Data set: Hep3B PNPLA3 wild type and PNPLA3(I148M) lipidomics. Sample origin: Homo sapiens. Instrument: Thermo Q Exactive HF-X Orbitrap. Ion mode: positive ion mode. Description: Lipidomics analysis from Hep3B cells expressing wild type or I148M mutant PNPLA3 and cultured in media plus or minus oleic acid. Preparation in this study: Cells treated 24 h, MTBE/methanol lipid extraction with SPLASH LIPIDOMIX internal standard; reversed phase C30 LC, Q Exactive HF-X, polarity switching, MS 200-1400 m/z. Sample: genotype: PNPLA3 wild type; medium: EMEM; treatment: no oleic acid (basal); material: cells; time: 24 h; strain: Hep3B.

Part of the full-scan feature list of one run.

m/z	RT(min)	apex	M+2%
776.5220	10.14	1.5e7	-
806.5690	10.19	2.7e8	16
718.5379	10.19	1.2e8	11
828.5510	10.19	1.0e7	-
738.5066	10.22	1.7e8	13
597.4876	10.22	8.8e6	12
768.5536	10.28	4.0e7	-
764.5221	10.32	1.8e8	13
601.5187	10.32	1.4e7	8
878.5746	10.32	1.2e7	17
623.5029	10.32	7.5e6	-
625.5188	10.37	8.3e6	-
902.5747	10.38	1.1e7	-
685.6239	10.41	4.7e7	13
792.5753	10.41	2.0e7	-
627.5342	10.41	8.8e6	13
794.5690	10.42	4.8e7	14
339.2891	10.42	3.0e7	3
904.5894	10.42	1.1e7	17
667.6131	10.42	8.5e6	15
775.5479	10.42	7.7e6	12
665.6553	10.46	1.0e7	12
744.5535	10.47	8.3e7	13
752.5216	10.51	2.8e7	-
786.5279	10.51	1.3e7	18
890.5750	10.53	9.6e6	16
613.5190	10.53	9.4e6	7
703.5020	10.57	8.0e6	-
1406.1420	10.59	1.3e7	40
725.5564	10.60	3.1e7	-
703.5745	10.62	1.3e9	11
570.5470	10.63	4.9e7	9
759.5879	10.63	3.4e7	11
770.5691	10.63	3.3e7	14
685.6241	10.63	2.0e7	14
1509.1365	10.65	1.4e7	48
806.5690	10.68	1.2e9	15
1612.1309	10.68	2.2e7	58
828.5508	10.69	4.5e7	16
1512.0994	10.72	3.5e7	48
832.5846	10.75	2.3e8	15
738.6464	10.75	9.4e7	13
706.5379	10.76	1.4e9	11
728.5197	10.76	7.5e7	-
369.3514	10.76	1.5e7	-
1412.0687	10.78	4.9e7	39
1538.1154	10.80	1.4e7	55
706.5959	10.80	9.0e6	-
754.5360	10.82	1.9e7	-
1438.0841	10.84	2.7e7	41
764.5223	10.85	8.4e8	13
623.5033	10.85	3.3e7	11
1528.0379	10.85	3.0e7	49
1470.0528	10.85	2.6e7	41
700.5728	10.85	1.8e7	10
682.5612	10.85	8.6e6	-
1554.0536	10.87	1.5e7	55
1496.0688	10.88	3.8e7	51
729.5903	10.91	2.9e7	14
732.5535	10.94	2.4e9	12
790.5377	10.94	3.5e8	14
1464.1001	10.94	6.3e7	40
649.5190	10.94	1.3e7	-
1580.0688	10.94	8.5e6	49
1522.0843	10.96	3.3e7	47
928.5909	10.98	2.5e7	20
1490.1153	11.00	2.5e7	46
651.5349	11.00	1.6e7	12
1514.1155	11.03	4.4e7	49
782.5691	11.06	1.5e9	14
1564.1317	11.06	1.8e7	78
577.5191	11.08	1.7e7	-
854.5751	11.08	1.4e7	12
782.4840	11.08	8.2e6	-
804.5503	11.10	9.3e6	-
1590.1474	11.10	8.6e6	57
1540.1313	11.11	2.3e7	55
690.5066	11.13	1.2e8	9
603.5343	11.13	1.9e7	-
880.5899	11.13	1.7e7	-
549.4872	11.13	1.2e7	-
808.5846	11.17	5.5e8	15
863.5621	11.17	8.0e6	-
836.5432	11.19	2.0e8	16
651.5348	11.19	1.0e7	-
1472.0680	11.22	1.3e7	63
575.5027	11.22	8.7e6	-
1576.0539	11.22	8.0e6	67
716.5223	11.23	1.1e8	11
705.5900	11.23	2.0e7	12
740.5222	11.24	5.6e8	13
599.5031	11.24	3.1e7	11
1480.0374	11.24	1.7e7	73
1548.1009	11.24	9.9e6	-
1498.0844	11.26	1.8e7	44
1506.0536	11.27	1.8e7	52
762.5279	11.29	3.9e7	-
758.6338	11.30	7.5e6	-
760.5755	11.32	1.4e8	-
769.5468	11.32	1.3e7	-
758.6499	11.32	9.0e6	-
904.5906	11.33	2.5e8	17
627.5345	11.33	2.1e8	11
887.5641	11.33	8.1e7	16
625.5189	11.33	2.3e7	-
1791.1476	11.33	8.2e6	53
1653.0961	11.35	1.9e7	59
758.5693	11.38	1.2e9	-
766.5376	11.38	5.4e8	13
577.5189	11.38	3.1e7	9
761.5785	11.38	3.0e7	-
1524.1001	11.38	1.7e7	43
626.5222	11.38	1.3e7	-
1532.0687	11.38	1.2e7	47
1517.1356	11.39	1.4e7	20
1543.1520	11.42	9.4e6	20
930.6060	11.43	1.2e7	15
653.5497	11.43	8.7e6	-
792.5526	11.45	5.2e7	15
788.5441	11.45	1.2e7	-
663.4533	11.48	3.3e7	11
680.4797	11.48	1.4e7	11
716.5222	11.49	1.6e8	11
786.5910	11.49	7.0e7	-
575.5031	11.49	1.2e7	-
780.5510	11.51	1.6e7	-
770.5692	11.55	1.8e7	-
717.5883	11.55	1.8e7	10
812.5431	11.58	1.4e8	13
742.5378	11.59	2.1e8	12
601.5187	11.59	1.2e7	-
820.5847	11.61	1.8e7	-
796.5845	11.62	2.5e7	16
748.5275	11.62	2.1e7	18
838.5588	11.65	5.9e7	15
720.5537	11.67	2.0e8	12
774.5433	11.67	9.5e6	-
778.5379	11.71	2.7e7	-
754.5370	11.71	1.5e7	-
804.5532	11.71	9.4e6	-
753.6132	11.75	8.1e8	11
834.6003	11.75	5.1e7	-
752.6071	11.75	5.1e7	-
775.5948	11.75	1.6e7	-
788.5437	11.77	2.2e7	19
784.5848	11.78	5.3e8	-
603.5343	11.80	7.7e6	-
746.5695	11.81	5.3e8	12
787.5943	11.81	1.5e7	-
808.5847	11.83	1.5e8	-
711.5660	11.85	1.9e7	12
742.5381	11.91	7.2e7	13
810.5999	11.93	1.7e8	14
766.5381	11.94	1.7e8	-
704.5224	11.94	2.7e7	-
625.5190	11.94	7.6e6	-
906.6065	11.96	2.4e7	17
629.5502	11.96	2.2e7	12
889.5799	11.96	8.5e6	17
772.5850	11.98	1.9e8	13
792.5532	11.98	3.2e7	-
768.5525	12.00	1.1e8	13
730.5382	12.03	4.7e7	-
724.5280	12.06	9.0e6	13
796.5849	12.07	4.7e7	-
822.6005	12.07	2.1e7	16
520.5089	12.10	6.3e7	7
780.5532	12.10	2.9e7	-
754.5381	12.11	8.7e7	-
538.5195	12.11	5.9e7	7
560.5013	12.11	1.8e7	8
1098.0139	12.11	8.2e6	27
750.5437	12.14	1.4e7	10
814.5591	12.20	6.1e7	14
838.5588	12.20	1.6e7	19
701.6189	12.25	1.3e7	16
798.6003	12.30	4.5e7	13
832.5827	12.33	9.6e6	-
768.5903	12.33	9.0e6	12
794.6060	12.35	1.2e7	-
731.6062	12.39	1.4e8	11
860.6161	12.39	4.6e7	-
834.6005	12.41	2.4e8	-
756.5522	12.41	1.7e7	-
932.6221	12.41	9.7e6	-
742.5380	12.42	2.3e7	15
1468.1309	12.44	1.7e7	46
734.5693	12.45	1.3e9	12
1494.1468	12.47	5.5e7	43
862.6286	12.47	1.1e7	-
906.6064	12.48	1.7e7	20
629.5500	12.48	1.5e7	14
818.5689	12.51	1.8e7	-
760.6481	12.51	1.6e7	-
764.5964	12.51	1.2e7	-
760.5849	12.54	3.0e9	13
1520.1627	12.55	9.8e7	47
754.4830	12.55	1.1e7	-
766.7605	12.55	1.1e7	-
792.5532	12.57	2.5e8	15
